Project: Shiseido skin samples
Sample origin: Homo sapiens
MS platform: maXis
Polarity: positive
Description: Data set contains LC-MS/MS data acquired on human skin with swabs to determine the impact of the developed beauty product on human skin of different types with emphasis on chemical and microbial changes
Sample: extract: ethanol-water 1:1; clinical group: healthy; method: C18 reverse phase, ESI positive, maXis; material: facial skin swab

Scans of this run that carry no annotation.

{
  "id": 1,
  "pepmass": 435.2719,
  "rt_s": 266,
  "productMz": [89.0597, 103.0750, 117.0904, 133.0834, 147.1048, 148.1012, 161.1196, 177.1114, 221.1363, 251.0506, 322.8888, 433.2174, 433.2587, 435.2703],
  "int": [67, 82, 78, 56, 71, 33, 34, 100, 39, 30, 35, 38, 35, 85]
}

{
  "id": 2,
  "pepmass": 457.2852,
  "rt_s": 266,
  "productMz": [85.0643, 89.0584, 103.0755, 104.0780, 117.0887, 129.0886, 133.0857, 146.0934, 147.1025, 177.1109, 180.1028, 203.7733, 275.1455, 369.2752],
  "int": [16, 42, 100, 17, 41, 13, 36, 14, 54, 39, 15, 15, 13, 16]
}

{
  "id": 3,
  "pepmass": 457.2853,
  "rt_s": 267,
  "productMz": [89.0591, 103.0736, 104.0769, 117.0902, 129.0904, 133.0846, 147.0988, 161.1164, 175.1410, 177.1100, 178.1125, 191.1293, 221.1381, 455.2685],
  "int": [29, 100, 18, 23, 43, 61, 44, 34, 14, 29, 21, 16, 27, 40]
}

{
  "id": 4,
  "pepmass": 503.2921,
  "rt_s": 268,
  "productMz": [87.0414, 89.0573, 103.0745, 104.0775, 117.0902, 133.0849, 134.0887, 147.0995, 161.1167, 177.1118, 191.1312, 232.1360, 235.1531, 501.2582],
  "int": [7, 26, 100, 7, 44, 23, 9, 68, 27, 38, 9, 7, 8, 14]
}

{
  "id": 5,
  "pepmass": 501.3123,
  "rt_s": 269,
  "productMz": [87.0449, 89.0579, 103.0746, 117.0904, 133.0851, 147.1007, 161.1180, 162.1195, 177.1100, 191.1298, 221.1371, 235.1566, 499.2967, 499.7958],
  "int": [16, 33, 100, 42, 27, 60, 20, 8, 39, 25, 9, 11, 45, 17]
}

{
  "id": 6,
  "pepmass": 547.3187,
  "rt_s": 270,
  "productMz": [89.0587, 103.0744, 104.0797, 117.0904, 133.0864, 147.1006, 158.0914, 161.1183, 177.1116, 191.1279, 205.1443, 455.2832, 545.2853, 545.7853],
  "int": [13, 100, 9, 24, 26, 50, 6, 15, 17, 12, 7, 8, 9, 7]
}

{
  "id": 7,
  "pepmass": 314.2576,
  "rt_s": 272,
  "productMz": [138.0649, 149.0588, 152.0785, 159.0203, 183.0817, 195.1349, 270.9285, 277.1058, 278.2505, 291.1382, 294.8833, 294.9099, 296.2525, 314.2596],
  "int": [32, 28, 49, 24, 33, 29, 23, 23, 100, 28, 38, 25, 40, 32]
}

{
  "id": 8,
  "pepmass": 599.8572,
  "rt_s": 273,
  "productMz": [87.0425, 103.0740, 117.0912, 131.0712, 133.0823, 147.1013, 151.0848, 161.1159, 177.1096, 191.1235, 265.1658, 359.2085, 597.4053, 597.8953],
  "int": [23, 100, 88, 21, 42, 81, 24, 21, 61, 46, 21, 21, 46, 22]
}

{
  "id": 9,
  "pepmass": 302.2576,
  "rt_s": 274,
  "productMz": [95.0835, 183.1736, 200.1965, 226.2150, 234.2187, 236.2345, 237.2354, 248.2351, 254.2504, 264.2297, 266.2487, 267.2504, 284.2232, 284.2597],
  "int": [7, 5, 4, 5, 4, 17, 4, 5, 5, 9, 100, 16, 4, 25]
}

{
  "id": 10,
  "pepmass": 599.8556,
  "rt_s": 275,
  "productMz": [103.0733, 117.0909, 133.0844, 134.0850, 147.1022, 177.1129, 205.1411, 221.1359, 472.6577, 504.7943, 523.3090, 538.8485, 565.8619, 598.3297],
  "int": [100, 39, 40, 18, 27, 32, 24, 21, 17, 20, 17, 20, 17, 25]
}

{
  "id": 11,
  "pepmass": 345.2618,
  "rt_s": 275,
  "productMz": [103.0679, 109.0988, 161.0989, 169.0945, 190.1606, 193.1894, 210.1338, 226.2163, 227.2215, 283.8880, 303.0334, 337.9568, 343.1680, 343.2061],
  "int": [6, 8, 7, 7, 6, 9, 8, 100, 9, 6, 6, 8, 8, 23]
}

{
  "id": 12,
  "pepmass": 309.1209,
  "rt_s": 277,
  "productMz": [123.0822, 163.0205, 178.0081, 206.9883, 215.8875, 216.9273, 251.1698, 256.9120, 260.9152, 278.9973, 290.8871, 291.0316, 294.9187, 307.1931],
  "int": [81, 75, 56, 54, 64, 79, 73, 84, 100, 58, 59, 76, 64, 55]
}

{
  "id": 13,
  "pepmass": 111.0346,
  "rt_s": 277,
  "productMz": [88.5269, 88.5874, 90.5251, 90.5597, 90.5878, 92.7584, 97.0267, 99.5294, 108.5404],
  "int": [39, 6, 100, 10, 12, 12, 29, 71, 51]
}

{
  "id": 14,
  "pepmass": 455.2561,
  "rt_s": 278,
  "productMz": [89.0566, 103.0752, 117.0911, 133.0875, 147.1032, 161.1156, 165.1014, 191.1252, 199.0914, 209.1314, 253.1481, 275.1490, 452.7643, 452.7999],
  "int": [19, 100, 56, 29, 23, 27, 25, 32, 24, 24, 19, 29, 33, 26]
}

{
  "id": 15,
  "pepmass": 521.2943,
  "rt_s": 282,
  "productMz": [103.0745, 107.0730, 117.0894, 133.0850, 147.1005, 158.0942, 165.1008, 177.1120, 195.1054, 235.1544, 507.4869, 518.3047, 518.8356, 519.3235],
  "int": [100, 17, 32, 45, 39, 29, 18, 40, 19, 24, 25, 76, 55, 39]
}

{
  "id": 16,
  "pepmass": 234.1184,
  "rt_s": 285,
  "productMz": [130.9953, 136.9347, 159.1165, 188.1459, 188.9783, 191.9792, 206.9906, 207.8550, 213.9713, 215.0540, 217.1286, 222.0065, 223.1183, 224.0495],
  "int": [91, 47, 70, 54, 43, 55, 76, 64, 65, 47, 72, 98, 100, 74]
}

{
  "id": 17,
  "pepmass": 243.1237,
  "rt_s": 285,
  "productMz": [131.0719, 160.9593, 214.1105, 221.0587, 222.0077, 223.9211, 231.8447, 231.8964, 232.1226, 234.1227, 238.1244, 240.0151, 243.1254],
  "int": [42, 58, 51, 74, 57, 49, 17, 8, 39, 100, 11, 36, 52]
}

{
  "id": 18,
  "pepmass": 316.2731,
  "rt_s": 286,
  "productMz": [95.0847, 214.2137, 248.2398, 250.2508, 251.2570, 260.2469, 262.2496, 263.2501, 278.2429, 280.2625, 281.2647, 282.2717, 298.2727, 299.2772],
  "int": [3, 5, 2, 11, 2, 3, 3, 3, 5, 100, 22, 4, 37, 6]
}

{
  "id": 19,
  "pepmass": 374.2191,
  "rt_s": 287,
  "productMz": [107.0832, 130.0100, 149.0086, 169.0064, 181.0782, 230.1003, 254.1140, 275.1335, 310.2716, 313.2198, 352.2398, 357.8628, 358.0169, 361.4215],
  "int": [98, 100, 87, 80, 67, 68, 89, 69, 55, 83, 73, 63, 81, 69]
}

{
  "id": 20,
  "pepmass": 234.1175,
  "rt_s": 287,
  "productMz": [164.9254, 177.0234, 182.9364, 183.0066, 193.1076, 199.0119, 216.0875],
  "int": [79, 43, 100, 78, 43, 50, 95]
}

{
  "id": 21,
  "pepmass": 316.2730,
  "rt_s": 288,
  "productMz": [123.1160, 149.0567, 197.1887, 225.1057, 248.2332, 250.2508, 260.2351, 278.2449, 280.2633, 281.2651, 282.2686, 284.1549, 298.2738, 299.2760],
  "int": [4, 2, 4, 2, 3, 16, 2, 7, 100, 11, 3, 2, 21, 4]
}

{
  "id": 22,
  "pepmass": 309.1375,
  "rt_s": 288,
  "productMz": [104.0844, 133.0645, 160.0896, 193.0947, 203.1219, 221.0938, 249.0798, 249.1273, 259.1145, 277.1167, 278.1314, 279.1429, 290.8911, 304.3190],
  "int": [100, 97, 71, 80, 93, 90, 89, 97, 75, 89, 97, 84, 88, 87]
}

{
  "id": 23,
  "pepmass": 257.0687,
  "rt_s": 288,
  "productMz": [152.0583, 214.1098, 217.0340, 223.1357, 236.8443],
  "int": [100, 57, 41, 73, 75]
}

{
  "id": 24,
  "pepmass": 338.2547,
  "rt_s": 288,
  "productMz": [99.0408, 140.0523, 165.0547, 207.0904, 216.0096, 243.1710, 299.1521, 319.1936, 323.2290, 335.1198, 335.1819, 336.2926],
  "int": [74, 77, 45, 56, 94, 16, 15, 73, 100, 73, 70, 42]
}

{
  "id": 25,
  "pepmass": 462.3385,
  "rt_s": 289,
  "productMz": [105.0874, 109.0635, 117.0874, 133.0829, 176.1007, 319.2059, 322.2349, 384.2379, 402.4865, 403.4424, 410.8304, 422.0732, 431.2168, 459.7671],
  "int": [47, 48, 100, 69, 51, 51, 52, 55, 59, 52, 58, 50, 78, 70]
}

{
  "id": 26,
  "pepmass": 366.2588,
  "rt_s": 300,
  "productMz": [110.0718, 138.0648, 156.0747, 184.0730, 209.1108, 238.0759, 277.7836, 300.8817, 311.1879, 314.8575, 321.1211, 333.8537, 343.9628, 348.2556],
  "int": [37, 16, 100, 16, 16, 7, 18, 27, 10, 15, 14, 8, 17, 14]
}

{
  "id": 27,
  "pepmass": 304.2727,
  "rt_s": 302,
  "productMz": [93.0701, 129.0896, 159.0618, 169.0122, 236.9037, 242.9094, 243.1350, 263.0434, 266.0345, 270.9172, 278.9237, 286.2790, 286.9274, 289.0967],
  "int": [89, 100, 72, 51, 59, 65, 58, 51, 77, 68, 100, 84, 61, 81]
}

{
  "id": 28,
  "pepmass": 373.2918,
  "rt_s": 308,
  "productMz": [202.0995, 238.1326, 254.2486, 255.2483, 256.2500, 258.8848, 313.2168, 328.3054, 329.8854, 334.1369, 352.4279, 355.2748, 369.8858, 371.1824],
  "int": [2, 2, 100, 17, 2, 2, 2, 2, 1, 2, 3, 2, 2, 2]
}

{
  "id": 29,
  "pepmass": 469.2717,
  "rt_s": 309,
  "productMz": [89.0571, 102.0601, 103.0736, 105.0766, 117.0936, 131.0623, 149.1065, 177.1113, 365.2346, 451.2509, 466.2802, 466.7688, 466.8031, 467.3061],
  "int": [24, 24, 100, 24, 39, 27, 26, 25, 24, 28, 37, 44, 41, 36]
}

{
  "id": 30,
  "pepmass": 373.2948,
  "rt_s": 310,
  "productMz": [117.0350, 165.1252, 176.0998, 197.0399, 209.0406, 232.9239, 254.2465, 255.2534, 261.9709, 323.1090, 324.1175, 336.1354, 353.8857, 371.3305],
  "int": [17, 8, 18, 7, 13, 11, 100, 22, 14, 8, 15, 12, 8, 14]
}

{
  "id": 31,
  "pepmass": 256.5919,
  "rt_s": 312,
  "productMz": [93.0718, 107.0882, 110.9790, 135.0811, 158.9949, 199.0621, 208.0091, 227.0844, 236.0842, 240.2169, 245.0940, 249.1287, 251.0515, 254.0961],
  "int": [19, 20, 33, 41, 23, 21, 23, 34, 79, 20, 100, 19, 20, 79]
}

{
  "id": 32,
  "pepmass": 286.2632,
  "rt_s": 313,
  "productMz": [81.0708, 88.0745, 106.0868, 109.1048, 198.1908, 216.0665, 227.1969, 238.2506, 241.1427, 250.2561, 268.2628, 269.2290, 269.2633, 269.9139],
  "int": [3, 4, 13, 5, 6, 4, 12, 11, 4, 5, 100, 4, 12, 4]
}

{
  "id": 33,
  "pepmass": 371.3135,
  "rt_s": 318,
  "productMz": [136.0051, 142.0822, 196.9633, 268.2632, 269.2629, 311.9120, 314.8486, 319.1606, 324.3434, 329.1732, 335.1208, 340.9810, 355.2202, 369.2168],
  "int": [3, 4, 4, 100, 17, 5, 4, 4, 4, 6, 3, 4, 3, 5]
}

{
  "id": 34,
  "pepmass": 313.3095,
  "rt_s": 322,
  "productMz": [105.0305, 125.0955, 142.9345, 149.0584, 150.0627, 268.2609, 269.2647, 279.2386, 294.2729, 295.2039, 295.2259, 301.0814, 311.1220, 311.2382],
  "int": [3, 3, 4, 54, 3, 100, 14, 3, 5, 3, 3, 3, 19, 3]
}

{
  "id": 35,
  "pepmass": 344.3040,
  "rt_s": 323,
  "productMz": [85.0992, 95.0865, 194.9755, 212.9236, 278.2768, 291.1266, 307.1455, 308.2939, 309.2969, 326.3060, 327.1989, 327.3008, 328.8658, 342.3003],
  "int": [9, 21, 15, 9, 12, 9, 16, 100, 18, 32, 12, 9, 10, 11]
}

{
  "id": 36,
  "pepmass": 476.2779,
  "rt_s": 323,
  "productMz": [89.0593, 103.0736, 117.0917, 131.1067, 133.0835, 147.1012, 161.1157, 191.1276, 207.0532, 213.1078, 437.2509, 473.2915, 473.8149, 474.3458],
  "int": [32, 78, 100, 50, 48, 27, 37, 49, 27, 26, 26, 59, 25, 26]
}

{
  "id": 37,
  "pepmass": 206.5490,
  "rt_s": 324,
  "productMz": [105.0324, 105.1408, 106.0344, 155.0182, 160.9914, 165.9890, 180.0057, 186.0412, 195.0494, 195.9338, 197.0121, 197.1392, 204.0462],
  "int": [100, 1, 13, 6, 5, 1, 5, 18, 25, 3, 38, 3, 5]
}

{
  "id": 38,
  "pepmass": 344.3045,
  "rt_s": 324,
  "productMz": [95.0847, 105.0316, 149.0594, 151.0685, 194.9847, 210.8994, 211.1529, 251.1275, 278.2897, 289.1156, 308.2940, 310.9037, 341.1441, 342.0844],
  "int": [30, 77, 50, 28, 29, 28, 34, 27, 61, 31, 100, 35, 45, 50]
}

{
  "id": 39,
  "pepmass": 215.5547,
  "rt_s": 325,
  "productMz": [105.0323, 160.9852, 179.0025, 195.0461, 197.0088, 204.0478],
  "int": [100, 12, 9, 48, 51, 31]
}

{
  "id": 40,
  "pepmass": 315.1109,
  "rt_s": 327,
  "productMz": [137.0594, 149.0588, 150.0624, 192.8795, 255.2265, 257.1240, 268.2605, 269.1089, 269.2650, 281.2473, 284.1632, 299.1507, 313.3199, 313.3642],
  "int": [17, 100, 12, 17, 12, 14, 69, 13, 11, 12, 15, 16, 74, 13]
}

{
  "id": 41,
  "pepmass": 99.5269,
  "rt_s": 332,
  "productMz": [79.0157, 91.0251, 97.0259],
  "int": [77, 33, 100]
}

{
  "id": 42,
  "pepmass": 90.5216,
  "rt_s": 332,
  "productMz": [88.0208, 90.5248],
  "int": [100, 16]
}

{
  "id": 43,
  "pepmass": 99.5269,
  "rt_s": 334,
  "productMz": [81.5198, 88.0212, 90.5239, 97.0295, 97.5248, 99.5271],
  "int": [33, 26, 53, 100, 31, 25]
}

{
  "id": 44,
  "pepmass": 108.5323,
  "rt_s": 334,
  "productMz": [90.4026, 92.9522, 98.5074],
  "int": [8, 35, 100]
}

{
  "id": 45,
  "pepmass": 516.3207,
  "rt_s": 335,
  "productMz": [89.0573, 103.0747, 117.0908, 131.1037, 133.0847, 147.1013, 161.1142, 177.1108, 191.1275, 205.1457, 225.1477, 239.1479, 249.1704, 279.1819],
  "int": [55, 100, 70, 18, 82, 66, 29, 56, 33, 41, 14, 15, 21, 18]
}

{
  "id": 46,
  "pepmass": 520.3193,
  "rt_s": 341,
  "productMz": [89.0578, 104.1066, 110.1065, 133.0833, 177.1148, 184.0725, 185.0787, 258.1117, 498.4883, 502.3359, 503.3311, 507.4951, 518.3375, 518.3983],
  "int": [7, 42, 4, 7, 10, 100, 7, 6, 5, 8, 5, 19, 6, 5]
}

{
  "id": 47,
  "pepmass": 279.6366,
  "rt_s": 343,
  "productMz": [86.1088, 149.0080, 153.1035, 162.9593, 167.1199, 184.0705, 217.2020, 229.0756, 239.9337, 259.1201, 260.2001],
  "int": [48, 50, 39, 69, 17, 100, 11, 45, 68, 55, 36]
}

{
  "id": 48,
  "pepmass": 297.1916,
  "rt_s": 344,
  "productMz": [95.0884, 107.0837, 191.9392, 196.9195, 204.0312, 219.0635, 239.1571, 252.9370, 268.9450, 269.1313, 273.0777, 275.8957, 276.8679, 295.2200],
  "int": [73, 94, 75, 52, 75, 100, 57, 84, 66, 79, 69, 80, 46, 54]
}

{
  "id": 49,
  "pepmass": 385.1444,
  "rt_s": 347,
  "productMz": [104.0687, 180.0591, 225.1515, 241.1536, 243.1676, 259.1581, 261.1720, 269.1862, 287.1895, 305.1995, 343.1174, 349.1302, 367.1445, 368.1485],
  "int": [11, 9, 12, 13, 10, 12, 22, 12, 31, 32, 8, 15, 100, 9]
}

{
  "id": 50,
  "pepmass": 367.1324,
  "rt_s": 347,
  "productMz": [241.1466, 243.1649, 261.1686, 287.0938, 287.1872, 288.1989, 305.2005, 305.2521, 324.2342, 345.1754, 349.1257, 356.1819, 365.1273, 365.2259],
  "int": [22, 47, 51, 17, 100, 21, 30, 14, 16, 19, 15, 14, 17, 20]
}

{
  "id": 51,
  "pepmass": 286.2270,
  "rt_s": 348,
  "productMz": [86.0639, 95.0504, 104.0694, 105.0734, 111.0793, 163.1139, 183.1779, 189.0321, 192.1812, 225.0719, 266.2156, 267.2092, 268.2240, 269.2356],
  "int": [6, 4, 100, 3, 5, 5, 3, 3, 4, 4, 6, 3, 22, 3]
}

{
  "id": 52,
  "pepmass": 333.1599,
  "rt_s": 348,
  "productMz": [91.0537, 158.0548, 221.1313, 233.0427, 253.2125, 254.2200, 255.2262, 257.1918, 268.1172, 291.1861, 305.9622, 313.1790, 331.2006, 331.2248],
  "int": [9, 8, 7, 7, 100, 27, 14, 9, 10, 10, 9, 8, 11, 7]
}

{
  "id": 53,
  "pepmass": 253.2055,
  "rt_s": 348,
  "productMz": [122.0722, 185.1499, 213.0050, 217.1996, 218.2026, 219.0471, 234.9581, 235.1320, 235.2100, 235.9540],
  "int": [6, 10, 20, 100, 22, 17, 64, 29, 49, 17]
}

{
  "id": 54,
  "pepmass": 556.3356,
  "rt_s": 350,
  "productMz": [103.0763, 117.0904, 133.0840, 157.1182, 177.1185, 187.0479, 189.1529, 205.1475, 237.1499, 267.1631, 335.1998, 553.2888, 553.3435, 553.8724],
  "int": [90, 61, 100, 44, 64, 50, 57, 54, 43, 59, 49, 62, 44, 84]
}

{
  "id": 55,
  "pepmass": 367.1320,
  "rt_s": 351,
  "productMz": [235.1645, 243.1568, 258.1307, 261.9101, 263.0668, 277.1059, 277.1636, 287.1796, 300.9008, 305.1948, 324.9154, 349.1378, 349.6790, 365.1358],
  "int": [45, 45, 50, 53, 48, 52, 53, 73, 49, 100, 56, 61, 66, 68]
}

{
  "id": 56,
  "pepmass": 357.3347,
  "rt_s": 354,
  "productMz": [83.0490, 209.1053, 239.2399, 267.2589, 281.1192, 296.2933, 297.2949, 298.3001, 312.1579, 323.8698, 328.3186, 339.2511, 341.2463, 355.1829],
  "int": [3, 4, 5, 3, 3, 100, 9, 4, 5, 3, 4, 3, 3, 4]
}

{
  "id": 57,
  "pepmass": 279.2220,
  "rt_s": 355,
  "productMz": [81.0692, 95.0840, 109.1012, 123.1159, 137.1324, 138.1362, 145.0969, 147.1137, 151.1453, 191.1465, 209.1531, 210.1592, 223.1750, 261.2270],
  "int": [56, 100, 94, 33, 28, 33, 22, 21, 52, 27, 74, 32, 23, 30]
}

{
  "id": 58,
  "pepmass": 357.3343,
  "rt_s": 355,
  "productMz": [141.0872, 163.0734, 211.9937, 261.0995, 296.2954, 297.2958, 298.2877, 312.1926, 313.2094, 315.1541, 321.1689, 338.8996, 352.8226, 355.1988],
  "int": [4, 6, 3, 4, 100, 25, 3, 4, 4, 4, 3, 3, 4, 6]
}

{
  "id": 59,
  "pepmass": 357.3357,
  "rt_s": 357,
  "productMz": [107.0706, 131.0873, 183.0948, 187.0291, 204.1814, 221.2247, 233.0659, 267.1617, 275.2538, 281.9254, 296.2949, 297.2946, 298.2965, 338.8748],
  "int": [18, 5, 5, 5, 5, 6, 7, 5, 6, 6, 100, 20, 6, 5]
}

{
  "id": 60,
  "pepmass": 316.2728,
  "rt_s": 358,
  "productMz": [88.0752, 106.0842, 162.0422, 222.1271, 240.2364, 249.0731, 255.2318, 256.2303, 271.9146, 298.0969, 298.2717, 303.1357, 306.0840, 308.2107],
  "int": [43, 100, 15, 16, 15, 18, 41, 18, 20, 14, 24, 19, 15, 15]
}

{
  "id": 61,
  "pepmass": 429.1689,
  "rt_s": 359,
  "productMz": [132.0972, 261.1717, 287.1877, 305.2056, 313.2004, 314.2081, 331.2127, 347.1842, 349.2278, 393.1571, 411.1702, 411.2127, 412.1832, 413.1768],
  "int": [7, 7, 21, 7, 9, 7, 13, 13, 9, 14, 100, 9, 17, 12]
}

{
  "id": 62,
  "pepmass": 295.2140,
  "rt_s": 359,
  "productMz": [83.0832, 173.1182, 194.8736, 194.9582, 196.1500, 233.0788, 259.2065, 273.1356, 277.2152, 277.8302, 292.3327, 293.2057],
  "int": [50, 50, 42, 6, 37, 29, 31, 56, 33, 14, 20, 100]
}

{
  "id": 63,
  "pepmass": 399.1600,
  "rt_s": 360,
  "productMz": [225.1497, 241.1471, 243.1633, 259.1553, 261.1757, 279.1893, 301.2034, 319.2165, 337.2236, 363.1454, 364.1474, 381.1632, 382.1647, 397.2973],
  "int": [12, 19, 20, 13, 24, 11, 61, 27, 16, 10, 10, 100, 43, 21]
}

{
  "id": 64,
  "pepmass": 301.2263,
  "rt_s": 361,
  "productMz": [103.0410, 109.1068, 121.0988, 125.1303, 135.1145, 191.1775, 193.1843, 209.1877, 227.2007, 235.0613, 246.0949, 265.2229, 283.2227, 284.2347],
  "int": [24, 25, 40, 19, 37, 100, 17, 87, 18, 16, 17, 24, 88, 44]
}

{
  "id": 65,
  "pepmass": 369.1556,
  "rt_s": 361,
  "productMz": [101.0569, 124.1217, 142.9386, 160.9458, 210.9163, 219.0504, 241.0605, 242.0756, 251.1521, 254.8745, 317.0935, 349.1849, 367.2517, 367.2743],
  "int": [28, 27, 100, 56, 27, 24, 28, 23, 38, 36, 27, 36, 26, 30]
}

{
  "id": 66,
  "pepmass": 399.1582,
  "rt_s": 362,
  "productMz": [195.1744, 241.1413, 243.1623, 261.1736, 279.1773, 301.2029, 319.1908, 319.2151, 363.1518, 381.1606, 381.3749, 382.1631, 383.1601, 397.2888],
  "int": [5, 4, 15, 10, 5, 23, 6, 11, 15, 100, 6, 17, 4, 11]
}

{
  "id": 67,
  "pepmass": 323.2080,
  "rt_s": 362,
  "productMz": [99.9745, 113.1333, 169.0120, 191.0169, 204.1248, 233.1913, 254.8793, 269.1114, 281.1746, 288.8589, 296.2076, 321.2454],
  "int": [7, 37, 30, 20, 7, 21, 16, 23, 23, 39, 7, 100]
}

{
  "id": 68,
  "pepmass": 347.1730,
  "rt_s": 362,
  "productMz": [99.1177, 179.1084, 185.0802, 222.8817, 247.0957, 267.2293, 268.2335, 268.9819, 289.1398, 312.1898, 313.0522, 343.2408, 345.1927, 345.2767],
  "int": [11, 6, 10, 9, 6, 100, 8, 5, 6, 7, 8, 5, 4, 7]
}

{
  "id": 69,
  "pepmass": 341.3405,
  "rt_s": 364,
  "productMz": [83.0874, 95.0858, 105.0326, 139.0591, 159.0453, 163.0739, 163.1341, 164.0732, 215.0269, 296.2952, 297.3009, 316.1785, 316.8933, 339.2082],
  "int": [3, 3, 24, 4, 3, 100, 4, 4, 3, 58, 15, 3, 3, 3]
}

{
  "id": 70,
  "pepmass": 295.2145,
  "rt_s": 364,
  "productMz": [153.1293, 163.1466, 179.1404, 221.1146, 233.0324, 235.1689, 237.2195, 248.9312, 249.1916, 273.1298, 277.2145, 278.1701, 278.2198, 293.2136],
  "int": [21, 23, 36, 21, 25, 34, 23, 20, 29, 21, 100, 37, 41, 23]
}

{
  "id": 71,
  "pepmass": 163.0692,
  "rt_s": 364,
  "productMz": [105.0337, 125.9816, 143.9947, 163.0730],
  "int": [58, 7, 11, 100]
}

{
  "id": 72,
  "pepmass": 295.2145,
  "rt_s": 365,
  "productMz": [99.0812, 125.0941, 135.1161, 137.0974, 161.1328, 173.1307, 179.1402, 241.2133, 261.1884, 263.0807, 277.2133, 278.2218, 292.8926, 293.2069],
  "int": [33, 30, 36, 40, 60, 47, 49, 40, 36, 35, 100, 31, 38, 72]
}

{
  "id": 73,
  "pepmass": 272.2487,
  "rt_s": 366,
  "productMz": [105.0326, 139.1071, 218.2027, 219.2100, 237.2153, 252.1565, 253.2201, 254.2158, 255.0827, 270.3119],
  "int": [41, 18, 21, 17, 25, 38, 100, 35, 31, 25]
}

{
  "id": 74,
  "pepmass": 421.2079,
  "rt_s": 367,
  "productMz": [81.0690, 173.0813, 221.0569, 324.1533, 341.2650, 342.2656, 343.2907, 361.2881, 383.1555, 396.9955, 401.1616, 410.6768, 419.1729, 419.3170],
  "int": [2, 2, 2, 2, 100, 19, 2, 2, 2, 2, 4, 3, 14, 2]
}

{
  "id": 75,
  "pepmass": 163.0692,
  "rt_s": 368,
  "productMz": [84.9622, 105.0301, 143.9852],
  "int": [28, 100, 15]
}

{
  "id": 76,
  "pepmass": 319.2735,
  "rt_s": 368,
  "productMz": [121.0995, 137.9928, 147.0530, 177.1261, 181.9984, 187.1114, 202.1662, 223.0923, 241.0746, 257.2402, 290.8843, 297.1076, 301.2797, 317.2038],
  "int": [19, 4, 18, 14, 7, 14, 24, 10, 18, 23, 5, 12, 4, 100]
}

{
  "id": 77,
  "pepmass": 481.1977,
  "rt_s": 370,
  "productMz": [102.0643, 225.1540, 228.1996, 243.1653, 244.1703, 259.1652, 261.1716, 287.1918, 313.2051, 372.8872, 375.2419, 401.2588, 419.2697, 420.2714],
  "int": [26, 39, 20, 33, 26, 24, 55, 23, 21, 21, 56, 38, 100, 30]
}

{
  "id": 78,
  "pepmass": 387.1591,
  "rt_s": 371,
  "productMz": [129.0906, 133.0665, 136.9211, 172.1013, 172.9400, 190.9515, 208.9585, 311.7223, 349.8810, 351.1518, 352.1493, 369.1619, 370.1651, 385.2881],
  "int": [13, 14, 16, 16, 35, 27, 13, 14, 13, 38, 15, 100, 20, 15]
}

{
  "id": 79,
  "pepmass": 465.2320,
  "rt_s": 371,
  "productMz": [173.1318, 180.0555, 207.0487, 296.0182, 311.0888, 329.8762, 341.0497, 355.0782, 359.2565, 370.1934, 385.2917, 386.2980, 399.8565, 463.3264],
  "int": [5, 7, 4, 6, 6, 5, 6, 10, 5, 6, 100, 28, 5, 5]
}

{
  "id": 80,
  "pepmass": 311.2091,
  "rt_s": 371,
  "productMz": [110.0716, 195.1393, 198.9924, 222.1091, 287.0896, 292.9012, 304.9280],
  "int": [73, 67, 100, 70, 72, 31, 36]
}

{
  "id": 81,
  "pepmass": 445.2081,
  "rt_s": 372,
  "productMz": [85.1012, 170.1839, 177.1112, 195.1194, 202.9604, 208.8518, 220.9739, 235.1257, 333.0980, 334.1010, 363.3091, 364.3062, 411.6640, 443.2863],
  "int": [11, 10, 10, 14, 67, 9, 100, 22, 93, 15, 52, 20, 11, 10]
}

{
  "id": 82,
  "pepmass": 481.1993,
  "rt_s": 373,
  "productMz": [243.1144, 243.1662, 275.1127, 294.2507, 301.1471, 304.1196, 347.0139, 347.2935, 356.8372, 357.2391, 396.2360, 435.2718, 436.9820, 479.1926],
  "int": [50, 100, 91, 57, 66, 48, 67, 57, 78, 49, 64, 56, 54, 90]
}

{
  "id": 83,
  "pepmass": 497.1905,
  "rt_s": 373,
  "productMz": [117.0896, 177.1116, 210.9580, 272.9660, 275.1136, 276.1210, 285.0979, 290.9685, 293.1273, 295.1471, 323.0847, 385.0989, 403.0943, 479.1931],
  "int": [35, 22, 25, 34, 98, 21, 17, 32, 100, 19, 24, 16, 24, 48]
}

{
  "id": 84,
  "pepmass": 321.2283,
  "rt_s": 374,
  "productMz": [75.9723, 131.0018, 210.1416, 225.8912, 276.8919, 312.9229, 318.0595, 319.2218],
  "int": [10, 64, 43, 42, 21, 30, 56, 100]
}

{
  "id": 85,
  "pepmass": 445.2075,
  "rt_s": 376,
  "productMz": [98.9882, 129.0542, 166.0850, 202.9692, 220.9728, 238.9982, 253.9173, 272.9225, 333.1002, 420.1909, 435.2311, 437.1159, 438.2358, 443.3080],
  "int": [18, 15, 14, 16, 100, 14, 21, 32, 70, 21, 18, 15, 16, 28]
}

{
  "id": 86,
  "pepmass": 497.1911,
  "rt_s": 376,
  "productMz": [89.0623, 115.0745, 144.9796, 207.0491, 239.0939, 275.1180, 290.9727, 293.1315, 298.1463, 299.9005, 323.0882, 325.2703, 386.0939, 475.9319],
  "int": [16, 21, 25, 23, 29, 21, 16, 100, 21, 19, 22, 16, 17, 21]
}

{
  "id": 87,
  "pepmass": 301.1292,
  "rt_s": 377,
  "productMz": [97.0654, 104.9982, 191.1764, 211.2025, 221.1566, 257.1466, 264.9612, 275.1542, 277.1506, 279.1922, 285.2778, 292.0327, 294.1617, 299.0673],
  "int": [67, 51, 34, 44, 44, 28, 47, 100, 44, 91, 48, 35, 70, 79]
}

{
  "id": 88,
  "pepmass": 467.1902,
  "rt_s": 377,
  "productMz": [198.9718, 205.0430, 248.1721, 263.1870, 289.2402, 298.1698, 312.9277, 317.2922, 355.0761, 370.6871, 419.1663, 451.3590, 464.7656, 465.2690],
  "int": [55, 53, 60, 52, 52, 67, 63, 58, 63, 51, 54, 62, 100, 57]
}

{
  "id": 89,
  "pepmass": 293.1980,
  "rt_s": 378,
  "productMz": [98.9868, 121.0986, 178.1047, 180.0728, 191.1444, 227.9502, 231.0593, 233.1144, 239.2348, 251.1561, 253.1562, 257.1416, 261.0215, 275.1541],
  "int": [32, 42, 38, 33, 30, 41, 22, 13, 39, 25, 8, 29, 41, 100]
}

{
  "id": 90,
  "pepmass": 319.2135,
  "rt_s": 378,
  "productMz": [209.0511, 232.9370, 234.0733, 265.0233, 275.1513, 284.1186, 289.1293, 290.9003, 301.1378, 301.2180, 302.2318, 303.2245, 303.8882, 317.1683],
  "int": [32, 27, 32, 33, 23, 37, 23, 25, 23, 100, 25, 19, 16, 37]
}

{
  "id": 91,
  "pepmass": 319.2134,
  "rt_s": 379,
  "productMz": [97.1019, 209.0446, 229.1091, 242.0598, 246.8587, 261.9276, 279.1841, 285.2317, 301.1384, 301.2159, 303.2443, 317.1924, 317.3049, 319.2175],
  "int": [11, 14, 13, 18, 13, 18, 13, 24, 13, 23, 16, 13, 15, 100]
}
